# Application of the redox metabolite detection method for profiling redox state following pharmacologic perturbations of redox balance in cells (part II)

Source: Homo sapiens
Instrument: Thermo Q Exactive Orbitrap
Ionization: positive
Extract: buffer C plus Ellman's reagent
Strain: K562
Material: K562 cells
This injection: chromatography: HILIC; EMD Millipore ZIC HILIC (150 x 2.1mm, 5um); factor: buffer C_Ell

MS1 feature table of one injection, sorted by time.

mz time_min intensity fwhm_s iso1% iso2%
115.069 10.11 1.8e5 11 - -
275.039 10.11 1.8e5 11 - -
123.979 10.11 1.7e5 11 - -
156.042 10.11 1.2e5 9 - -
856.139 10.11 1.0e5 9 - -
172.152 10.11 9.2e4 211 - -
245.113 10.15 9.5e5 15 11 -
616.044 10.15 6.8e5 13 20 -
205.082 10.15 6.6e5 13 - -
166.071 10.15 5.1e5 19 - -
415.122 10.15 4.0e5 13 - -
625.114 10.15 3.3e5 17 - -
184.088 10.15 2.7e5 13 - -
535.094 10.15 2.5e5 13 - -
826.189 10.15 2.3e5 13 - -
184.142 10.15 2.3e5 9 - -
136.048 10.15 1.2e5 17 - -
317.217 10.15 9.3e4 11 - -
166.086 10.15 9.1e4 71 - -
131.162 10.15 6.9e4 43 - -
239.031 10.18 8.0e5 15 - -
144.065 10.18 7.7e5 15 - -
422.035 10.18 7.2e5 15 17 -
274.092 10.18 5.8e5 13 - -
168.065 10.18 4.6e5 13 - -
292.102 10.18 4.2e5 15 - -
257.041 10.18 3.2e5 17 - -
572.067 10.18 2.4e5 13 - -
468.077 10.18 1.8e5 9 - -
239.148 10.18 1.7e5 165 - -
786.599 10.18 1.1e5 11 - -
175.082 10.18 1.1e5 13 - -
100.112 10.18 1.0e5 39 - -
841.104 10.22 3.9e5 17 30 -
144.982 10.22 3.0e5 174 - -
126.055 10.22 2.4e5 24 - -
637.135 10.22 2.3e5 15 - -
342.139 10.22 2.0e5 11 - -
146.980 10.22 1.6e5 48 - -
105.104 10.22 1.5e5 22 - -
123.044 10.22 1.4e5 13 - -
122.096 10.22 1.2e5 157 - -
330.008 10.22 9.2e4 41 - -
328.011 10.22 9.0e4 11 - -
184.054 10.22 8.9e4 11 - -
931.139 10.22 8.4e4 9 - -
325.112 10.22 7.7e4 13 - -
158.096 10.22 7.5e4 19 - -
360.149 10.26 4.1e5 24 - -
260.052 10.26 3.0e5 13 - -
791.153 10.26 2.0e5 19 - -
297.034 10.26 1.3e5 11 - -
340.027 10.26 1.3e5 13 - -
267.118 10.26 1.1e5 22 - -
646.035 10.26 1.1e5 15 - -
176.066 10.26 1.1e5 9 - -
388.181 10.26 9.3e4 11 - -
426.991 10.26 9.1e4 9 - -
104.135 10.26 8.4e4 9 - -
653.145 10.26 8.1e4 13 - -
664.115 10.26 7.4e4 26 - -
620.435 10.26 6.3e4 9 - -
178.122 10.26 5.4e4 11 - -
576.409 10.26 5.2e4 9 - -
211.169 10.26 4.5e4 13 - -
652.052 10.29 3.9e5 11 20 -
868.137 10.29 2.5e5 13 - -
262.038 10.29 2.3e5 15 - -
104.111 10.29 2.3e5 11 - -
191.066 10.29 2.1e5 17 - -
251.000 10.29 1.6e5 526 - -
689.209 10.29 1.6e5 11 - -
450.018 10.29 1.5e5 26 - -
183.078 10.29 1.2e5 231 - -
277.150 10.29 1.1e5 15 - -
139.050 10.29 9.9e4 218 - -
537.165 10.29 8.8e4 33 - -
358.233 10.29 8.0e4 17 - -
346.040 10.29 7.3e4 15 - -
198.127 10.29 6.6e4 26 - -
213.159 10.29 6.6e4 11 - -
265.096 10.33 1.1e5 17 - -
231.097 10.36 7.4e5 13 12 -
527.051 10.36 3.2e5 20 - -
365.105 10.36 2.5e5 15 - -
123.040 10.36 1.9e5 32 - -
277.046 10.36 1.8e5 11 - -
104.111 10.36 1.6e5 17 - -
231.026 10.36 1.6e5 15 - -
513.976 10.36 1.3e5 15 - -
72.081 10.36 1.3e5 24 - -
349.135 10.36 1.2e5 15 - -
157.074 10.36 1.2e5 20 - -
235.169 10.36 9.0e4 229 - -
318.129 10.36 8.5e4 15 - -
292.113 10.36 8.1e4 9 - -
158.081 10.36 7.5e4 41 - -
228.037 10.36 7.3e4 11 - -
220.117 10.36 6.9e4 28 - -
466.099 10.36 6.9e4 9 - -
